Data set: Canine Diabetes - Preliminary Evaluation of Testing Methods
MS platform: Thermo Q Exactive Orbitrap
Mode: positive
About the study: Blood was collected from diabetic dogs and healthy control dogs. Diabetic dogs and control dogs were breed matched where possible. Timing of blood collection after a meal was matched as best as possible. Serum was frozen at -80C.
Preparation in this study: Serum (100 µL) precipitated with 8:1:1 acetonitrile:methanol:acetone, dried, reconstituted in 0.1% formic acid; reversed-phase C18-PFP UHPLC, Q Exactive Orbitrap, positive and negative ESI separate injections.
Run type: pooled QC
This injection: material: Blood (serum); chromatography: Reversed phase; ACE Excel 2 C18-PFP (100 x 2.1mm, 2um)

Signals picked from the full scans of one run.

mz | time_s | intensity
158.9611 | 126 | 5.2e5
132.0034 | 126 | 1.3e5
99.0033 | 126 | 2.5e5
82.0263 | 126 | 1.7e5
223.9878 | 126 | 1.3e5
92.5223 | 127 | 1.9e5
137.9867 | 127 | 1.1e5
157.9736 | 127 | 2.1e5
148.0183 | 127 | 1.6e5
97.0076 | 127 | 1.3e5
113.9636 | 127 | 4.0e5
158.0026 | 127 | 3.3e5
139.9632 | 127 | 2.9e5
152.9971 | 127 | 1.7e5
91.0274 | 127 | 4.8e5
120.0235 | 127 | 3.0e5
106.9918 | 127 | 1.5e5
200.9719 | 127 | 1.2e5
167.9768 | 128 | 1.5e5
79.5195 | 128 | 1.3e5
125.0026 | 128 | 1.9e5
153.9556 | 128 | 1.0e5
122.0191 | 128 | 3.8e5
126.9981 | 128 | 3.0e5
105.0033 | 128 | 1.9e5
110.0086 | 129 | 1.3e5
177.0139 | 130 | 2.0e5
108.0166 | 130 | 2.0e5
216.9850 | 130 | 2.2e5
250.9888 | 130 | 1.2e5
258.9708 | 130 | 1.1e5
111.5171 | 130 | 6.0e5
118.5056 | 130 | 1.4e5
165.0156 | 130 | 1.2e5
202.9848 | 130 | 3.2e5
221.9637 | 130 | 2.6e5
226.0008 | 130 | 2.4e5
208.0029 | 130 | 2.1e5
239.0158 | 130 | 1.7e5
220.9761 | 130 | 1.6e5
131.0326 | 130 | 1.5e5
102.5119 | 130 | 1.3e5
193.0105 | 131 | 4.5e5
90.0061 | 131 | 3.7e5
185.0217 | 131 | 3.5e5
81.0002 | 131 | 3.0e5
213.0164 | 131 | 2.5e5
109.4999 | 131 | 1.7e5
102.0157 | 131 | 1.6e5
266.0362 | 131 | 1.1e5
112.5157 | 131 | 2.4e5
274.9861 | 131 | 1.5e5
475.0599 | 131 | 1.4e5
225.0098 | 131 | 2.3e5
97.0647 | 131 | 1.5e5
122.5290 | 131 | 1.3e5
105.1492 | 131 | 3.9e5
321.0068 | 131 | 1.1e5
162.9899 | 132 | 1.4e5
133.0995 | 132 | 1.1e5
154.0835 | 132 | 2.2e5
134.1060 | 132 | 1.5e5
336.9806 | 132 | 1.3e5
161.0028 | 132 | 2.2e5
300.0086 | 132 | 6.7e5
150.5080 | 132 | 5.2e5
333.0320 | 132 | 2.2e5
193.0192 | 132 | 2.1e5
144.5185 | 132 | 2.0e5
171.5390 | 132 | 1.5e5
291.0462 | 132 | 1.5e5
294.0041 | 132 | 1.5e5
89.0219 | 132 | 7.7e5
176.9661 | 132 | 3.9e5
141.0770 | 132 | 3.3e5
373.0282 | 132 | 3.2e5
146.0155 | 132 | 1.9e5
149.5081 | 132 | 1.7e5
99.9950 | 132 | 1.6e5
153.0033 | 132 | 1.3e5
152.0045 | 133 | 7.2e5
139.0423 | 133 | 7.0e5
81.0002 | 133 | 5.2e5
134.0317 | 133 | 5.0e5
113.0233 | 133 | 3.1e5
96.0058 | 133 | 2.9e5
313.0613 | 133 | 1.5e5
167.0364 | 133 | 1.3e5
301.0037 | 133 | 8.2e5
161.0238 | 133 | 7.5e5
143.5201 | 133 | 6.5e5
334.9823 | 133 | 1.8e5
77.0055 | 133 | 8.4e5
162.5335 | 133 | 6.7e5
290.9991 | 133 | 3.8e5
149.0091 | 133 | 3.6e5
205.0366 | 133 | 3.3e5
109.0316 | 133 | 2.3e5
288.0074 | 133 | 2.2e5
251.0340 | 133 | 1.7e5
